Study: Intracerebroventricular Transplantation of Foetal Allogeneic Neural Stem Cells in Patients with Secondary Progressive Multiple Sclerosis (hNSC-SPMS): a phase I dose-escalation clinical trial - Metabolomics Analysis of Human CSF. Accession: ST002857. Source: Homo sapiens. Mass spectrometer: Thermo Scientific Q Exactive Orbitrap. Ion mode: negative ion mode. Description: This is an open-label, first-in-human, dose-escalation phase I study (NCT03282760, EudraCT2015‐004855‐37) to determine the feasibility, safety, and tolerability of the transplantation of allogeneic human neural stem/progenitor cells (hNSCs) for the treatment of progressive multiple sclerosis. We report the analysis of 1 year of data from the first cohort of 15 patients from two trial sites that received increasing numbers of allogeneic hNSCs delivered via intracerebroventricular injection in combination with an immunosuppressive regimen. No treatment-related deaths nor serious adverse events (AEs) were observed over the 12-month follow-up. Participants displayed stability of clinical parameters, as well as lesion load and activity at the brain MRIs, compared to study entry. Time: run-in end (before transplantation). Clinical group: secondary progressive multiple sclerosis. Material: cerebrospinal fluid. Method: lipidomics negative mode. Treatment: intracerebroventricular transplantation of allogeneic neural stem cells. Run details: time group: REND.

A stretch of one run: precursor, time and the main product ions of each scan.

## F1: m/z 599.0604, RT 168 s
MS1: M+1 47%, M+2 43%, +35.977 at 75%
strong (>30%): 418.960
medium (5-30%): 490.999
weak (<5%): 333.627 270.556 236.406

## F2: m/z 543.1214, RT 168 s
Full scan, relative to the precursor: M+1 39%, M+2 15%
strong (>30%): 371.065 89.042 281.016
medium (5-30%): 339.004 461.121 332.735 340.399 314.989 101.855 53.004

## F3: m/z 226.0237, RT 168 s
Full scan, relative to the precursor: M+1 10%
strong (>30%): 226.026
weak (<5%): 209.994 74.989 93.000 74.027

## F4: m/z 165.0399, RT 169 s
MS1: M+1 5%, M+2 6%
strong (>30%): 149.009
medium (5-30%): 165.040 74.989 93.000
weak (<5%): 91.021

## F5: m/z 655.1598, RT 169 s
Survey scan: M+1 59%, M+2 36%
strong (>30%): 91.021 165.040
medium (5-30%): 223.029 565.020 149.008 156.056 471.151 525.909 255.956 382.968 495.432 193.016

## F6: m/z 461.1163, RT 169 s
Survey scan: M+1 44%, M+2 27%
strong (>30%): 371.066 89.041
medium (5-30%): 281.016 339.004 445.085 355.035 282.995
weak (<5%): 264.985 223.029 461.117 299.027 357.014

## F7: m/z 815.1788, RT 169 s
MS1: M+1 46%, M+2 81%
strong (>30%): 89.041 491.000
medium (5-30%): 385.591 72.326 249.326 130.620

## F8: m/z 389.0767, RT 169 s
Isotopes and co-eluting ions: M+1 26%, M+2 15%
strong (>30%): 299.027 282.995 208.976
medium (5-30%): 59.012 301.006 266.964
weak (<5%): 149.008 373.044 317.039 165.040 89.042 264.986

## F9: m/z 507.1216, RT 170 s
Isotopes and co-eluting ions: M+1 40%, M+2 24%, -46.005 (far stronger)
strong (>30%): 371.066 89.041
medium (5-30%): 281.016 461.117 339.004 445.088 299.026 282.995
weak (<5%): 355.036 357.018 264.985

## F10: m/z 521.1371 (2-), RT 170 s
strong (>30%): 340.983 371.066 89.041 431.034 59.012
medium (5-30%): 415.001 282.996 281.016 299.026 398.970 461.114 445.084 342.961 505.051 339.003 266.963 449.046
weak (<5%): 208.975

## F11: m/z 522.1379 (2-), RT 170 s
strong (>30%): 89.041 341.983 372.066 59.012 432.033 340.982
medium (5-30%): 416.002 283.995 371.066 282.995 462.119 300.027 282.017 399.971 299.026 343.962 431.031 340.005

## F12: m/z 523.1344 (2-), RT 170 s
strong (>30%): 342.983 89.041 373.065 433.031 59.012 340.981
medium (5-30%): 416.999 341.984 371.067 400.967 284.994 372.066 507.049 463.115 431.032 451.034 301.025 447.082

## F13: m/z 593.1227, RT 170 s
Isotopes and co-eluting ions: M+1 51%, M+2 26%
strong (>30%): 89.041 593.126
medium (5-30%): 340.983 415.002 431.036 413.023
weak (<5%): 423.922 231.161

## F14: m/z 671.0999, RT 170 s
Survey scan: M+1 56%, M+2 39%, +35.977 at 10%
strong (>30%): 491.000

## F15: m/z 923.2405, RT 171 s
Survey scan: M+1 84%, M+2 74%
strong (>30%): 371.066 89.041 461.117
medium (5-30%): 281.016 445.085 299.027 339.003 282.995 355.035
weak (<5%): 389.076 357.015

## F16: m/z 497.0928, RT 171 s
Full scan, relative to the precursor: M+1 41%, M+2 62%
strong (>30%): 461.434 127.840 492.744 164.485 131.680 132.654 59.873 73.300 72.785 67.129

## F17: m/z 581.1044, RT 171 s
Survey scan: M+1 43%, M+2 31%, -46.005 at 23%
strong (>30%): 491.000 521.084 340.984 299.026 89.041 282.996 59.012 431.030
medium (5-30%): 415.002 223.029 418.967 342.964 194.007 83.951

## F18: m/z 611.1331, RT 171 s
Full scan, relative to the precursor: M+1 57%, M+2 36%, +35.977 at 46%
strong (>30%): 521.083 340.983 431.035
medium (5-30%): 89.041 415.002 282.997 398.969 342.964 216.090

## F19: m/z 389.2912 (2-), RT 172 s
strong (>30%): 299.027 282.995 208.976
medium (5-30%): 266.964 59.012 301.006 373.046
weak (<5%): 149.009 300.027 317.037 165.040 283.995

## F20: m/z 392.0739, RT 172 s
strong (>30%): 302.024 285.992 301.024
medium (5-30%): 300.028 209.977 318.225 284.994 260.883 150.174 150.899 200.827 102.111

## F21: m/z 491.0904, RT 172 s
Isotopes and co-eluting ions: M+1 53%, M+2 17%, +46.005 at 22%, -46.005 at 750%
strong (>30%): 449.043 342.961 358.994 268.943 491.089 96.862 59.054

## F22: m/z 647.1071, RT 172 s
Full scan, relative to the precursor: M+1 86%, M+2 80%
strong (>30%): 521.083 340.985 431.032
medium (5-30%): 89.041 163.129 231.923 85.973 70.054 63.905

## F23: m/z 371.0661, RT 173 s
strong (>30%): 89.041
medium (5-30%): 281.016 371.066 339.003 223.028
weak (<5%): 264.985 282.994 149.009

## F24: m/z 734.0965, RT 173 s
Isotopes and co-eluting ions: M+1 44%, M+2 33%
strong (>30%): 61.987
medium (5-30%): 466.060 448.058 483.015 195.797

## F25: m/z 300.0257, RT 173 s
strong (>30%): 283.995 209.976
medium (5-30%): 300.024 267.963 148.047 141.117 149.009 108.995 58.991 71.041 52.917 67.931

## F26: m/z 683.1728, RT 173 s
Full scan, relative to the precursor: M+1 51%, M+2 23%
strong (>30%): 89.041 593.123 340.983
medium (5-30%): 431.035 414.999 363.827 296.681 62.900 68.982

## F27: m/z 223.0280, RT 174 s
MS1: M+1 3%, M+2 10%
strong (>30%): 223.028
medium (5-30%): 74.989
weak (<5%): 149.009 93.000 206.997

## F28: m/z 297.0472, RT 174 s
strong (>30%): 297.047 149.009 264.985
medium (5-30%): 281.016 282.994
weak (<5%): 223.028 74.989 93.000

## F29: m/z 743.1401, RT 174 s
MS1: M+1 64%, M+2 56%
strong (>30%): 491.001 89.041 653.087
medium (5-30%): 563.041 161.187

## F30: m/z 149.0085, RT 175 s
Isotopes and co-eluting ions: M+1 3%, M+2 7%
strong (>30%): 149.009
medium (5-30%): 74.989 93.000
weak (<5%): 59.966

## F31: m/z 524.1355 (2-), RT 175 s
strong (>30%): 89.041 343.981 374.066 59.012 434.032 342.982 61.987 341.980 373.064
medium (5-30%): 418.001 372.066 284.993 285.992 464.114 91.039 340.982 90.041 401.968

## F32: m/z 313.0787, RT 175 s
strong (>30%): 91.021
medium (5-30%): 74.989 93.000
weak (<5%): 297.047

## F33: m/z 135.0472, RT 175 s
strong (>30%): 93.000
medium (5-30%): 74.989

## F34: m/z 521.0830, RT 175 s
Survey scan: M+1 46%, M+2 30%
strong (>30%): 340.983 371.066 89.041 521.083 431.033 59.012 282.996
medium (5-30%): 415.002 299.027 398.973 281.016 342.961 339.004 461.119 445.085
weak (<5%): 266.963 449.044 358.995

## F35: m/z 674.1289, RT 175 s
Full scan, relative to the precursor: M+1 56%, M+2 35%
strong (>30%): 61.987 493.997
medium (5-30%): 492.996 491.999 491.001 616.264 347.982 385.328 245.921
weak (<5%): 62.889

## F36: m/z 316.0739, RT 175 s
strong (>30%): 91.021 93.018 92.020
medium (5-30%): 93.000 74.989 92.025 224.027 76.986
weak (<5%): 94.997 255.012 291.102 246.245 93.999 94.021 206.242 152.003

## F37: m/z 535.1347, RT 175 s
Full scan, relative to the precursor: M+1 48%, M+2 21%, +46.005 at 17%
strong (>30%): 89.042 445.085
medium (5-30%): 355.033 390.348 282.994 336.145 304.313 53.980

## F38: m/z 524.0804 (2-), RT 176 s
strong (>30%): 524.083 89.041 343.982 374.065 59.012 434.034 342.980 61.987 418.002 341.983
medium (5-30%): 373.065 91.038 372.067 508.048 433.030 401.970 340.982 283.998

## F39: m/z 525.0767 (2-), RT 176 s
strong (>30%): 525.082 89.041 342.981 344.981 59.012 343.982 435.029 375.061 92.160 91.038
medium (5-30%): 402.966 373.064 61.987 333.938 458.873 158.981 272.705 374.065

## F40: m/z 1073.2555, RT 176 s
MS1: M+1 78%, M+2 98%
strong (>30%): 521.083
medium (5-30%): 340.983 431.033 452.228 624.603 415.009 293.167 231.803 409.389 189.881 95.933

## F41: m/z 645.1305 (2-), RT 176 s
strong (>30%): 491.516 69.095 196.909 208.975 158.793 168.063 94.403 89.533 122.421 97.251 171.488 54.939 84.991 69.849

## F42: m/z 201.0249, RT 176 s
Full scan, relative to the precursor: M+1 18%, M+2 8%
strong (>30%): 59.012
medium (5-30%): 201.025 159.014
weak (<5%): 157.034

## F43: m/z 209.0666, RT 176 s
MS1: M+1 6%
strong (>30%): 149.009
medium (5-30%): 167.019
weak (<5%): 74.989 150.988 93.000 175.971

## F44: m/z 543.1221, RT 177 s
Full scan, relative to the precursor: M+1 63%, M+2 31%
strong (>30%): 371.063 89.041
medium (5-30%): 281.016 364.391 347.249 537.249

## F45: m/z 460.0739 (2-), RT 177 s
strong (>30%): 371.066 89.041 281.016
medium (5-30%): 339.004 282.994 445.087 355.034
weak (<5%): 264.986 352.205 92.153 94.311 167.989 232.789 75.201 72.066 65.133 55.754

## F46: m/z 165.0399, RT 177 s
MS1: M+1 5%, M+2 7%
strong (>30%): 149.009
medium (5-30%): 165.040 74.989
weak (<5%): 93.000 91.021

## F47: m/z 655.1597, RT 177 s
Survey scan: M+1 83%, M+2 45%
strong (>30%): 91.021 165.040 223.028 149.009
medium (5-30%): 480.732 146.082 638.308

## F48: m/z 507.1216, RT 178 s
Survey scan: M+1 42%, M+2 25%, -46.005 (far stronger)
strong (>30%): 371.066 89.041
medium (5-30%): 281.016 461.116 339.004 299.027 445.089 282.995 355.037
weak (<5%): 223.029 62.995 278.770 93.982

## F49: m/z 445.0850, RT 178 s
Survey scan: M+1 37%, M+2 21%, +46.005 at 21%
strong (>30%): 89.041 445.085 355.035
medium (5-30%): 282.995 339.003 357.014
weak (<5%): 163.060

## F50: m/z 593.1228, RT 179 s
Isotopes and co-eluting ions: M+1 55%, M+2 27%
strong (>30%): 89.041 593.125
medium (5-30%): 340.982 157.158 126.856

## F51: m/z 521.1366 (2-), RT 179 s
strong (>30%): 340.983 431.033 89.041
medium (5-30%): 415.001 282.996 398.970 371.066 505.051 342.961 59.012 449.043
weak (<5%): 266.965 268.944 281.016 149.008 358.993 223.028 357.016

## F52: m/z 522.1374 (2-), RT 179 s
strong (>30%): 341.983 340.983 89.041 432.033
medium (5-30%): 416.002 399.971 431.034 282.997 283.994 372.067 506.049 415.002 59.012 343.963 450.045 342.961 90.041 371.067

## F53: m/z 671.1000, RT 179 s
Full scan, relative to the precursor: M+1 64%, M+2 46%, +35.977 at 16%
strong (>30%): 491.000

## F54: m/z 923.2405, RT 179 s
strong (>30%): 371.066 461.116 89.041
medium (5-30%): 281.018 289.284 163.058 164.102 377.959

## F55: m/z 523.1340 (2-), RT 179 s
strong (>30%): 342.982 89.041 433.031 340.983
medium (5-30%): 417.001 341.984 284.993 400.967 373.065 344.961 282.994 507.051 451.042 59.012 432.034 431.031 91.038 416.003

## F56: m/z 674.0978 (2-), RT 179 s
strong (>30%): 61.987 493.997
medium (5-30%): 492.997 492.001 138.132
weak (<5%): 81.742 229.556 133.675 210.614 212.197 239.150 228.250 57.051 59.081 50.469

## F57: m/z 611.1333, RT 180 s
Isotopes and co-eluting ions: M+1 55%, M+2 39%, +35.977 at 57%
strong (>30%): 521.083 340.983 431.034
medium (5-30%): 89.041 415.002 282.995 342.962 398.968 313.200 449.043 84.004 396.011 132.992
weak (<5%): 582.311 518.160 250.025 50.080 521.010

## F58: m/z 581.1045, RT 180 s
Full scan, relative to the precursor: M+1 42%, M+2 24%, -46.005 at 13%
strong (>30%): 521.083 340.983 431.033 491.000 89.042
medium (5-30%): 415.002 282.996 342.963 445.087 398.972 369.913 491.205 162.052 172.916 70.886 109.954 58.982

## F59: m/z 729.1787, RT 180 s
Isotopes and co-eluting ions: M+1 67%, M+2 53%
strong (>30%): 165.040 91.021 223.028
medium (5-30%): 634.596 149.009 353.131 170.146 73.081 59.989

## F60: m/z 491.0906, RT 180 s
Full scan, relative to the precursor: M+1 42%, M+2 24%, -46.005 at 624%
strong (>30%): 449.043 342.962 358.993 268.943 491.094
medium (5-30%): 401.040 377.005 464.294 417.231 296.831 133.993

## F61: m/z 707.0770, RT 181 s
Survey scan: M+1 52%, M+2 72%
strong (>30%): 491.001
medium (5-30%): 438.907 439.337 399.735 87.049

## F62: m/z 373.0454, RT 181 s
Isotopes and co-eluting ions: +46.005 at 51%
strong (>30%): 282.995 91.021 357.014 225.008 373.047
medium (5-30%): 89.041 358.992 266.964 179.842 359.946 70.953 242.080 96.024

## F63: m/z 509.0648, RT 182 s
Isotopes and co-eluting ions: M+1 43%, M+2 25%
strong (>30%): 449.043 342.963 358.995 268.943
medium (5-30%): 373.066 89.041 377.007 434.882 354.036 253.891 262.312 61.006 58.892

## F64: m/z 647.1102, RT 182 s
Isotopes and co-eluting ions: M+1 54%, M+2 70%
strong (>30%): 521.084 340.984
medium (5-30%): 431.033 521.012 89.041 415.002 342.963 126.987

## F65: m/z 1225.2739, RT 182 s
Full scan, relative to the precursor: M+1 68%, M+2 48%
strong (>30%): 521.083 522.086 523.081
medium (5-30%): 340.982 431.034 89.041 341.985 484.451 432.033 342.979 230.121

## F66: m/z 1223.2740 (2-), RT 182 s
strong (>30%): 521.084
medium (5-30%): 340.983 431.031 89.041 1090.442 1028.369 205.276 905.876 88.339 141.775 175.048

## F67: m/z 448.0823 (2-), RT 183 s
strong (>30%): 89.042 448.083
medium (5-30%): 358.035 91.038 90.040 135.200 357.032 157.747 456.560 58.133 79.334 248.261 158.506 75.613 84.027 83.412 84.329

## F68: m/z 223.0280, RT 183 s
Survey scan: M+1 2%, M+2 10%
strong (>30%): 223.028
weak (<5%): 74.989 149.009 93.000 206.998

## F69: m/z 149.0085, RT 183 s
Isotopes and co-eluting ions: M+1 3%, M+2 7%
strong (>30%): 149.009
medium (5-30%): 74.989 93.000
weak (<5%): 59.966

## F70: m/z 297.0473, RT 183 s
strong (>30%): 297.047 149.009 264.985
medium (5-30%): 281.016 282.994
weak (<5%): 223.029 93.000 118.040 205.077 139.172

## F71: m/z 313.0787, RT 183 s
strong (>30%): 91.021
medium (5-30%): 93.000 74.989
weak (<5%): 297.047

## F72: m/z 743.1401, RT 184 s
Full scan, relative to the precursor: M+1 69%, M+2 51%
strong (>30%): 490.999 89.042 653.088
medium (5-30%): 563.047 469.986 593.125 307.199 63.967

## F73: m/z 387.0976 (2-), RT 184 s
strong (>30%): 149.009 165.040
medium (5-30%): 74.989 93.000 91.021

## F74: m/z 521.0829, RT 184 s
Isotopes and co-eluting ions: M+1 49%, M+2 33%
strong (>30%): 340.983 521.083 431.033 89.041
medium (5-30%): 415.002 282.995 398.970 342.963 505.050 341.023 433.011
weak (<5%): 268.944 449.044 106.083 357.019 161.041 140.102 212.051
